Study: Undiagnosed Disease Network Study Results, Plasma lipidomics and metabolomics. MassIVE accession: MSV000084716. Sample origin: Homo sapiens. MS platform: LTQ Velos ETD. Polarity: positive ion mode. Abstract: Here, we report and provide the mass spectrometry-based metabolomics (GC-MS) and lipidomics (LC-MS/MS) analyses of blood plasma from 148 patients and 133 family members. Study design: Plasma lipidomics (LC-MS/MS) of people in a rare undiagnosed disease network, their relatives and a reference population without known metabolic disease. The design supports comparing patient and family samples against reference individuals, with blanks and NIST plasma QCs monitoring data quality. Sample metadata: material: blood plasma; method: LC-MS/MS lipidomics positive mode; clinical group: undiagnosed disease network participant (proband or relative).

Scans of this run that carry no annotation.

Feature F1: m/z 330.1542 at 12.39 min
• 145.1130=8
• 171.2101=11
• 186.0391=32
• 207.0253=100
• 258.0934=9
• 270.2879=11
• 272.1997=7
• 284.1519=8
• 311.2755=15
• 313.2146=21

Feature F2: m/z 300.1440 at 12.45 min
• 97.1301=24
• 127.1004=19
• 136.9284=19
• 195.1782=27
• 211.1671=22
• 212.1096=24
• 236.1085=22
• 240.0704=100
• 282.2408=60
• 283.1934=75

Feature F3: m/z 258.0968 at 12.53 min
• 163.0031=6
• 164.8923=5
• 175.1471=6
• 186.1486=8
• 201.2037=6
• 216.2126=7
• 217.1147=6
• 230.0896=11
• 240.1883=100
• 241.1273=68

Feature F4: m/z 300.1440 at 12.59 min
• 158.9608=5
• 181.0890=8
• 219.1090=6
• 237.1257=7
• 240.0591=9
• 264.0839=8
• 265.2418=7
• 268.0440=6
• 282.2232=55
• 283.2835=100

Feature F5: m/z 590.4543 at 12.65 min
• 183.8792=13
• 447.1144=4
• 505.0506=5
• 530.2604=5
• 531.3535=5
• 532.2889=6
• 554.4778=5
• 571.4728=8
• 572.3854=44
• 573.3548=100

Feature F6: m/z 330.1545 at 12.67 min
• 186.0347=30
• 206.0916=8
• 207.0645=100
• 258.0502=7
• 268.3156=29
• 269.3197=12
• 272.1678=9
• 311.3661=11
• 312.2161=15
• 313.1434=30

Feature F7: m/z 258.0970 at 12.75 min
• 153.0972=13
• 163.1638=10
• 185.0502=10
• 197.0544=7
• 198.0747=25
• 199.0146=28
• 216.0847=8
• 217.1762=8
• 240.0791=47
• 241.1430=100

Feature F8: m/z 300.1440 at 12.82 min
• 111.0775=14
• 136.8215=9
• 198.1550=9
• 200.1795=8
• 223.1342=7
• 254.2579=17
• 259.0374=13
• 272.2542=12
• 282.0863=90
• 283.0892=100

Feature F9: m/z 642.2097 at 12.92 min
• 221.0833=6
• 223.0650=16
• 237.0791=47
• 266.9974=9
• 281.0504=25
• 285.0091=19
• 299.0616=14
• 341.0170=14
• 355.0694=100
• 359.0316=9

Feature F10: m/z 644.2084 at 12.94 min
• 195.0777=22
• 237.0795=66
• 301.0619=24
• 355.0697=60
• 356.0695=37
• 357.0671=100
• 407.0061=21
• 529.0481=20
• 602.8487=20
• 625.9019=20

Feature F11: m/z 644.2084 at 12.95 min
• 355.0287=23
• 356.0582=15
• 357.0906=46
• 371.0197=22
• 372.0240=16
• 373.0251=47
• 445.1251=8
• 447.0301=26
• 595.0044=100
• 609.0474=22

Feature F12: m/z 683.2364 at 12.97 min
• 371.1104=56
• 383.3548=38
• 547.2616=35
• 598.1036=54
• 622.9775=37
• 625.4613=89
• 647.2640=32
• 664.6045=60
• 665.5327=100
• 666.5708=47

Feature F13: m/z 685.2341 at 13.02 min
• 211.0942=11
• 283.1114=13
• 403.1608=18
• 570.4951=15
• 600.2036=14
• 627.4055=23
• 652.3918=16
• 666.5222=22
• 667.4751=100
• 668.4575=89

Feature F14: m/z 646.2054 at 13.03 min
• 357.1312=25
• 359.1065=24
• 373.2853=29
• 374.2192=14
• 375.1674=21
• 448.1596=12
• 449.1739=19
• 595.7529=15
• 597.1061=100
• 611.1711=20

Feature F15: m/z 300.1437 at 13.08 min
• 184.0690=8
• 205.1696=16
• 232.2854=12
• 235.2287=9
• 240.1464=15
• 241.1468=11
• 253.2497=28
• 259.0418=17
• 282.2674=87
• 283.2552=100

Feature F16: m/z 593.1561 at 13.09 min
• 163.1245=16
• 355.0545=100
• 371.1172=23
• 508.0979=12
• 533.3885=28
• 535.0529=17
• 574.4984=32
• 575.4277=77
• 576.5049=19
• 584.9030=67

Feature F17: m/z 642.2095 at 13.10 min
• 237.0796=46
• 266.9955=9
• 281.0522=24
• 285.0099=15
• 299.0615=10
• 341.0172=13
• 355.0691=100
• 405.3614=7
• 523.1664=8
• 538.4340=8

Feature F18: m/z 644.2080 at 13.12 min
• 355.1518=35
• 356.1388=22
• 357.1045=50
• 371.1421=20
• 373.1628=39
• 445.3226=15
• 447.1508=28
• 594.3473=21
• 595.1435=100
• 609.2022=15

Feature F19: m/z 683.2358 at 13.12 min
• 349.0781=51
• 525.7441=63
• 597.8459=96
• 623.3367=49
• 624.2351=81
• 625.4272=57
• 656.3416=63
• 664.6072=54
• 665.5112=100
• 674.2285=62

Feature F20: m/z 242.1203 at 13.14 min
• 109.0687=9
• 167.1343=10
• 169.1269=14
• 182.1731=70
• 196.0685=13
• 206.1943=10
• 214.1540=11
• 223.2408=36
• 224.1593=100
• 225.1519=42

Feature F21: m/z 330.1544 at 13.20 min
• 145.1447=9
• 186.0276=42
• 207.1311=100
• 253.1391=7
• 268.2200=35
• 269.2547=17
• 270.1964=8
• 311.2261=8
• 312.2301=17
• 313.1695=18

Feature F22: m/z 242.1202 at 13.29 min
• 169.0067=12
• 182.1397=100
• 183.1897=23
• 184.1906=13
• 195.2084=10
• 200.0999=22
• 200.9559=22
• 218.9528=10
• 224.1755=71
• 225.1405=39

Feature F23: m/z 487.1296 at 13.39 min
• 318.8560=41
• 320.8543=100
• 326.9648=16
• 328.8514=21
• 330.8499=54
• 344.9771=26
• 371.1627=28
• 375.2071=85
• 431.2693=40
• 447.8496=20

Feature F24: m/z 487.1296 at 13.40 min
• 328.9925=3
• 371.1022=3
• 375.2376=9
• 414.9940=50
• 429.2404=5
• 431.1380=100
• 468.2204=2
• 469.3032=10
• 470.2733=2

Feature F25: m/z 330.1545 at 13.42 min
• 186.0432=39
• 206.1145=8
• 207.1142=100
• 254.1796=11
• 256.2567=8
• 258.1933=8
• 295.2459=8
• 311.3324=12
• 312.2750=17
• 313.3003=19

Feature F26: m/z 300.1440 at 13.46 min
• 158.0225=6
• 167.8526=14
• 176.0982=7
• 211.9637=6
• 247.2545=9
• 258.0283=8
• 264.8661=6
• 280.3297=7
• 282.2820=49
• 283.3043=100

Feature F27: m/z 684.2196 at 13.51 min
• 357.0493=7
• 429.1050=10
• 561.0585=22
• 562.9411=21
• 578.9509=100
• 599.0627=6
• 634.9681=30
• 665.5995=9
• 666.6509=8
• 667.5112=22

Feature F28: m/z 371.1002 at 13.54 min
• 149.0448=6
• 266.9990=47
• 268.9782=4
• 281.0511=9
• 285.0096=100
• 299.0614=7
• 320.8544=5
• 330.8506=2
• 339.0380=4
• 355.0698=83

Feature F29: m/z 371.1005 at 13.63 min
• 149.0448=5
• 266.9989=50
• 268.9790=4
• 281.0512=9
• 285.0097=100
• 299.0619=6
• 320.8551=4
• 339.0385=4
• 355.0699=85

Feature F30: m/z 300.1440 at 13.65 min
• 96.0087=19
• 157.0135=19
• 201.0692=28
• 212.1894=42
• 215.1308=35
• 238.1562=14
• 240.1546=52
• 242.0120=19
• 282.2278=100
• 283.2664=86

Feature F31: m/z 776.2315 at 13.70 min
• 149.0446=13
• 184.0730=65
• 223.0634=24
• 281.0508=28
• 285.0096=22
• 299.0606=23
• 341.0178=29
• 355.0696=100
• 359.0284=22
• 429.0867=15

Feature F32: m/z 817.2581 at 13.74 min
• 265.0130=3
• 283.0126=100
• 535.4323=33
• 547.2518=2
• 557.4315=31
• 575.4869=4
• 798.6454=2
• 799.5845=7

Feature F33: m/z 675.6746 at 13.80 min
• 94.0790=4
• 184.0732=100
• 185.0765=28
• 186.0777=12
• 252.0094=4
• 278.0786=5
• 287.0065=4
• 321.3156=7
• 338.3418=23
• 498.1952=4

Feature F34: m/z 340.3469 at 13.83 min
• 241.3033=2
• 242.2600=3
• 256.2422=3
• 270.2306=2
• 284.3257=2
• 303.3003=4
• 304.3067=7
• 305.2801=47
• 322.3144=13
• 323.2805=100

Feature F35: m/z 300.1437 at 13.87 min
• 162.1132=11
• 168.2027=17
• 194.1277=12
• 207.1788=16
• 209.9347=13
• 215.0635=20
• 225.1024=13
• 265.1057=12
• 282.2178=92
• 283.2050=100

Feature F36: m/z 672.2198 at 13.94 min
• 149.0447=7
• 163.0605=28
• 221.0844=18
• 237.0793=100
• 281.0513=19
• 299.0615=15
• 311.0978=23
• 327.0930=24
• 355.0698=86
• 415.0365=15

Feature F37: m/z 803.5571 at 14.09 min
• 203.0017=8
• 204.0760=5
• 219.1047=100
• 220.1179=75
• 221.1734=20
• 729.2745=3
• 730.3499=8
• 784.7123=3
• 785.3254=5
• 786.3248=31

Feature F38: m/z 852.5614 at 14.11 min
• 373.1633=36
• 416.2164=49
• 738.2756=45
• 757.1551=68
• 767.0604=100
• 789.2634=36
• 806.5279=39
• 832.8918=54
• 834.6096=88
• 835.5095=69

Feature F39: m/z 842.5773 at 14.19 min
• 274.9646=18
• 706.6793=24
• 721.5818=17
• 725.1719=20
• 757.5508=100
• 762.5507=15
• 768.4423=12
• 772.9997=16
• 777.2806=22
• 824.6552=25

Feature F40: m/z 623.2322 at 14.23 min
• 419.4367=8
• 489.8820=7
• 502.8612=8
• 511.2826=18
• 567.3137=100
• 568.7054=7
• 587.3297=8
• 605.3839=22
• 606.7173=10
• 614.9034=9

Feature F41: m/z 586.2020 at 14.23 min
• 237.0792=68
• 238.0798=44
• 239.0758=100
• 240.0767=22
• 241.0719=17
• 312.0989=2
• 313.0957=8
• 314.0968=3

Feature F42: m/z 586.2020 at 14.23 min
• 237.0664=11
• 238.0829=9
• 239.0663=20
• 240.0503=5
• 241.1065=4
• 313.0607=3
• 373.0755=2
• 535.1857=3
• 536.2784=8
• 537.1047=100

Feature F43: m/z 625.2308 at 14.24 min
• 387.0808=71
• 537.2106=47
• 565.1198=99
• 568.4443=45
• 569.4267=58
• 588.9328=48
• 589.8734=53
• 606.4509=69
• 607.4542=100
• 616.5764=56

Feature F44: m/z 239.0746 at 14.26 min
• 89.0250=11
• 123.0831=20
• 133.0569=11
• 165.0381=24
• 177.0060=13
• 181.1421=32
• 193.0695=31
• 211.1440=18
• 221.1851=100
• 224.8663=8

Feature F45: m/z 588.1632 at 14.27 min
• 237.0328=4
• 238.1226=5
• 239.0792=18
• 240.0783=11
• 241.0853=11
• 242.0905=3
• 375.1533=4
• 537.3246=4
• 538.4349=17
• 539.1412=100

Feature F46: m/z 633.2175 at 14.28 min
• 306.7993=34
• 411.0218=53
• 474.9528=81
• 563.0139=43
• 571.4565=28
• 573.3879=80
• 575.2197=60
• 597.3348=52
• 614.5557=49
• 615.5371=100

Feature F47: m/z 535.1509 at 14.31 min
• 163.0602=12
• 221.0844=9
• 225.0428=12
• 227.0384=9
• 237.0793=100
• 238.0794=34
• 239.0758=59
• 311.0977=30
• 312.0980=15
• 313.0957=37

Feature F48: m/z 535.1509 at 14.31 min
• 237.0568=100
• 238.0817=38
• 239.0401=77
• 311.0417=16
• 312.1275=11
• 313.0981=23

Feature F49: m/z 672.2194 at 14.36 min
• 163.0605=19
• 221.0842=14
• 237.0794=100
• 253.0742=14
• 281.0509=14
• 299.0621=11
• 311.0977=10
• 327.0930=55
• 355.0698=76
• 429.0882=12

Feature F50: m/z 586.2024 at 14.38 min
• 165.0570=2
• 237.0793=62
• 238.0799=40
• 239.0758=100
• 240.0772=23
• 241.0723=15
• 313.0960=7
• 314.0944=2
• 315.0925=4

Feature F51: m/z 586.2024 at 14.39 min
• 237.0232=10
• 238.0518=10
• 239.0406=22
• 240.0931=5
• 241.0150=4
• 313.0804=3
• 375.0536=3
• 535.1134=3
• 536.2654=10
• 537.0862=100

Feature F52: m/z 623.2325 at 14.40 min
• 171.1736=14
• 181.0999=16
• 185.1521=17
• 313.3441=91
• 337.2398=29
• 511.3254=17
• 563.2433=18
• 567.2797=100
• 604.7839=13
• 605.4666=24

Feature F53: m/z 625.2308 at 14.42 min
• 171.1745=44
• 313.2212=70
• 337.2190=45
• 350.1672=47
• 563.2528=75
• 565.3667=44
• 606.3598=96
• 607.3677=100
• 608.2432=46
• 616.3345=59

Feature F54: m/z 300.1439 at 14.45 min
• 98.9683=10
• 109.9952=8
• 137.1400=12
• 140.9514=8
• 223.1270=12
• 240.2450=11
• 241.2671=9
• 264.2180=15
• 272.2144=12
• 283.2179=100

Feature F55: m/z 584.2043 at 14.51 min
• 237.0226=19
• 238.1361=6
• 239.0430=15
• 311.1109=2
• 312.3040=2
• 313.1580=3
• 371.1247=3
• 373.1192=5
• 533.3892=3
• 535.0278=100

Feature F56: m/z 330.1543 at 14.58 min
• 145.1018=9
• 186.0394=41
• 207.0573=100
• 258.0158=9
• 268.2341=29
• 269.3057=8
• 272.0577=11
• 293.9951=8
• 302.7875=8
• 313.2953=17

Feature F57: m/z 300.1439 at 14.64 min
• 105.9512=12
• 147.0415=19
• 168.0744=17
• 190.1238=11
• 200.1080=20
• 214.1549=15
• 239.9555=27
• 243.9644=14
• 263.8081=13
• 283.2479=100

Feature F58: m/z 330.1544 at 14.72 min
• 164.8908=8
• 186.0395=37
• 186.9608=8
• 207.0759=100
• 268.2200=33
• 271.1346=8
• 272.1013=8
• 294.1627=7
• 312.3555=20
• 313.1218=42

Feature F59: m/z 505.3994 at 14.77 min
• 351.3887=13
• 371.0873=8
• 445.2513=12
• 447.2961=9
• 459.5384=8
• 469.4928=7
• 487.3645=68
• 488.3488=19
• 496.7409=100
• 497.3857=49

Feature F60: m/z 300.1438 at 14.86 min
• 86.0998=9
• 106.0358=12
• 124.0131=12
• 198.2323=12
• 211.1553=15
• 258.2278=30
• 259.1392=17
• 282.2184=88
• 283.2487=100
• 291.1996=22

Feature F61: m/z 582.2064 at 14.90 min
• 237.0381=37
• 311.0695=30
• 371.0439=7
• 385.0832=2
• 533.0562=100

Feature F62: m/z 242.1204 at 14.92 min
• 110.9068=11
• 154.0753=12
• 182.0262=100
• 183.0898=17
• 199.2467=19
• 200.1468=39
• 201.0650=13
• 214.2363=17
• 224.2424=99
• 225.1371=25

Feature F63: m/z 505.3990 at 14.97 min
• 281.1374=16
• 282.9980=21
• 301.1434=11
• 417.0020=14
• 445.2413=28
• 447.4833=9
• 459.2302=13
• 469.5109=10
• 487.4192=52
• 496.9001=100

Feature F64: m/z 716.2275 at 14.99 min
• 149.0447=14
• 223.0638=15
• 237.0792=65
• 281.0511=25
• 285.0095=24
• 299.0614=18
• 341.0175=39
• 355.0695=100
• 359.0283=33
• 429.0878=15

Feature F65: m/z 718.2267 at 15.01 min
• 237.0790=100
• 239.0754=30
• 281.0507=33
• 285.0098=30
• 341.0165=35
• 343.0148=48
• 355.0693=99
• 356.0701=45
• 357.0669=100
• 359.0278=35

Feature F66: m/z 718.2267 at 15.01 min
• 355.0283=20
• 357.1006=22
• 373.0608=17
• 429.0275=55
• 430.0341=43
• 431.0325=100
• 445.1045=20
• 447.0634=45
• 669.1317=85
• 683.1236=64

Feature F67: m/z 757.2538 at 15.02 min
• 353.3066=19
• 439.3181=19
• 615.5956=20
• 616.4773=20
• 697.4122=100
• 698.4433=52
• 699.3193=31
• 728.6996=20
• 738.5046=32
• 739.4887=80

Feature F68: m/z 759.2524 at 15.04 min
• 184.1663=46
• 429.1552=23
• 467.7333=21
• 563.5288=18
• 640.7716=38
• 667.3445=22
• 670.7574=26
• 699.5618=39
• 740.7635=50
• 741.7734=100

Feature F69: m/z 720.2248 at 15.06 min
• 373.1702=26
• 430.0651=18
• 431.0911=75
• 432.1111=49
• 433.1845=69
• 447.2354=33
• 449.1898=27
• 465.2717=29
• 671.0508=100
• 685.1412=76

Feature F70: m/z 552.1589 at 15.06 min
• 149.0448=13
• 237.0791=25
• 281.0507=42
• 299.0615=30
• 383.1395=13
• 384.1440=23
• 415.0368=17
• 439.2032=36
• 440.2063=100
• 496.2689=18

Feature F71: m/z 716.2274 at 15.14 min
• 223.0635=13
• 225.0421=10
• 237.0792=63
• 281.0513=24
• 285.0097=26
• 299.0614=18
• 341.0171=40
• 355.0695=100
• 359.0285=34
• 429.0867=16

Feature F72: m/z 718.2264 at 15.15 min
• 355.1924=17
• 357.1266=24
• 371.1373=13
• 429.1047=41
• 430.1049=30
• 431.0616=100
• 447.1926=29
• 668.5650=15
• 669.2270=47
• 683.1797=29

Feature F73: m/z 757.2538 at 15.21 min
• 572.4917=18
• 694.4583=22
• 695.6780=19
• 697.4683=100
• 698.5271=35
• 699.6769=17
• 714.9404=20
• 716.3036=18
• 738.6915=24
• 739.6426=43

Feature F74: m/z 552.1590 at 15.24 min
• 147.0655=8
• 149.0448=28
• 221.0843=11
• 281.0510=100
• 299.0614=79
• 341.0175=13
• 344.9763=8
• 359.0285=11
• 415.0366=60
• 503.1070=18

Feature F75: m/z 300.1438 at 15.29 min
• 97.0437=9
• 113.9854=31
• 137.0786=23
• 168.1181=17
• 210.9076=9
• 216.1053=12
• 240.0365=24
• 259.9929=8
• 282.2885=100
• 283.2671=78

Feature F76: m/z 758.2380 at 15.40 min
• 149.0449=52
• 184.0732=87
• 221.0840=26
• 281.0512=32
• 297.0460=100
• 341.0175=34
• 355.0698=53
• 415.0380=29
• 460.9516=41
• 475.0032=34

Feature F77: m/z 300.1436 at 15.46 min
• 111.1388=9
• 112.0388=36
• 125.1260=10
• 169.0475=11
• 237.2077=9
• 240.0279=34
• 259.0464=8
• 282.0558=76
• 283.1038=100
• 284.0563=13

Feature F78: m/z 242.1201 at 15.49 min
• 98.0925=20
• 161.0841=7
• 169.1158=12
• 182.0400=70
• 199.1526=6
• 199.9796=26
• 200.8430=11
• 205.2531=7
• 224.1425=100
• 225.0486=37

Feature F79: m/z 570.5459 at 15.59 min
• 135.0207=11
• 149.0910=6
• 225.1569=44
• 254.3103=21
• 272.3000=100
• 328.3495=13
• 496.5016=15
• 513.2530=7
• 514.3187=31
• 553.4294=12

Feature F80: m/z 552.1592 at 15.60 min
• 149.0448=30
• 221.0842=10
• 237.0795=8
• 281.0510=100
• 299.0615=74
• 341.0174=13
• 344.9760=8
• 359.0284=10
• 415.0366=58
• 503.1073=18

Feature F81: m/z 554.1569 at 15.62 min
• 149.0447=49
• 281.0508=75
• 282.0515=35
• 283.0480=92
• 299.0617=60
• 300.0619=32
• 301.0588=65
• 343.0150=19
• 417.0343=100
• 505.1055=40

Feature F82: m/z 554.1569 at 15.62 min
• 237.0417=3
• 504.2495=11
• 505.0178=100
• 521.1013=5
• 536.9951=42
• 538.1423=2

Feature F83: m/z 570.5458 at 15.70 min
• 123.0492=7
• 135.0342=13
• 149.1185=6
• 225.1575=50
• 271.2789=10
• 272.2856=100
• 328.3122=14
• 496.4943=18
• 514.2518=17
• 553.5235=10

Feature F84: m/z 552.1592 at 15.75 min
• 149.0447=32
• 221.0842=11
• 237.0790=7
• 281.0510=100
• 299.0614=78
• 341.0172=15
• 344.9757=7
• 359.0286=11
• 415.0366=59
• 503.1069=20

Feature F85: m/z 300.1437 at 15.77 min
• 108.0836=12
• 148.1794=10
• 156.0556=14
• 194.2404=4
• 225.1197=12
• 240.2788=12
• 254.3027=5
• 265.1863=11
• 282.2409=59
• 283.2886=100

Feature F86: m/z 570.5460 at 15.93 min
• 123.0737=5
• 135.0562=10
• 137.0660=6
• 149.0340=6
• 225.1715=43
• 254.2870=22
• 271.3058=6
• 272.2995=100
• 328.3183=13
• 496.5151=13

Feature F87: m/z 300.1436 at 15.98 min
• 109.0611=18
• 162.0988=13
• 177.0038=19
• 225.2286=27
• 227.0182=15
• 240.1386=24
• 241.0631=14
• 254.1344=17
• 282.2296=80
• 283.2036=100

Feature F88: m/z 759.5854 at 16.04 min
• 502.7929=26
• 503.4562=20
• 572.5443=23
• 574.4619=23
• 615.2242=27
• 635.5037=36
• 699.4294=100
• 700.3887=70
• 701.3545=50
• 741.3991=61

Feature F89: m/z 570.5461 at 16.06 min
• 123.1297=7
• 134.9867=11
• 137.0361=6
• 149.0695=8
• 207.1728=5
• 225.1667=47
• 254.3134=26
• 271.2976=6
• 272.3100=100
• 496.4689=15

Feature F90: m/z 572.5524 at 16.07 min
• 135.0153=11
• 225.1371=44
• 226.1238=39
• 254.1963=22
• 255.2902=20
• 272.1848=88
• 273.2035=100
• 328.2532=10
• 329.3079=17
• 497.5083=20

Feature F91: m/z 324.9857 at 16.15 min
• 123.1187=14
• 175.0273=14
• 211.1666=12
• 251.2127=20
• 254.0976=15
• 262.1992=16
• 265.1960=22
• 283.1374=23
• 306.3496=37
• 307.2721=100

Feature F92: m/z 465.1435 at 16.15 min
• 149.0448=22
• 150.0434=8
• 151.0419=8
• 342.0179=26
• 343.0158=45
• 344.0151=100
• 360.0285=17
• 361.0252=37
• 362.0258=79
• 432.0864=48

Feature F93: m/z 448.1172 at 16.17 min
• 149.0448=28
• 150.0442=13
• 151.0420=13
• 327.9843=11
• 342.0187=23
• 343.0146=45
• 344.0154=100
• 360.0301=21
• 361.0262=31
• 362.0264=79

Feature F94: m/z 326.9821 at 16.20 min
• 310.9625=1
• 311.9596=1
• 326.9844=100

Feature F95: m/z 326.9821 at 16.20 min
• 123.0512=31
• 132.8795=59
• 161.1743=33
• 197.0980=65
• 243.1938=30
• 250.9550=75
• 308.3735=70
• 309.1583=100
• 311.0947=36
• 318.6631=36

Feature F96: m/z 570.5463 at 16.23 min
• 123.0138=7
• 135.1638=10
• 136.9694=11
• 225.1779=46
• 254.2988=28
• 272.2765=100
• 328.3603=16
• 496.5491=9
• 552.4959=8
• 553.3815=19

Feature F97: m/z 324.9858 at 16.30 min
• 139.1318=15
• 215.2438=13
• 219.2684=23
• 264.0722=54
• 265.2019=23
• 267.1697=29
• 282.0099=16
• 307.1644=100
• 308.0396=35
• 315.8974=15

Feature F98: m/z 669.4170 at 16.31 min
• 411.1378=7
• 491.1889=5
• 544.4415=19
• 545.5702=5
• 555.0344=7
• 610.2781=7
• 611.3599=100
• 639.6636=8
• 651.4565=14
• 652.5056=5

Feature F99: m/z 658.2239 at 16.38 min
• 163.0605=6
• 237.0795=100
• 238.0802=32
• 239.0760=42
• 311.0979=6
• 312.0985=2
• 313.0956=4

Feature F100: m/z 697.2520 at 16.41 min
• 295.1272=13
• 514.5648=23
• 516.4747=80
• 517.2465=13
• 535.5389=15
• 599.5461=15
• 638.4059=100
• 678.8669=28
• 679.5522=48
• 680.4998=17
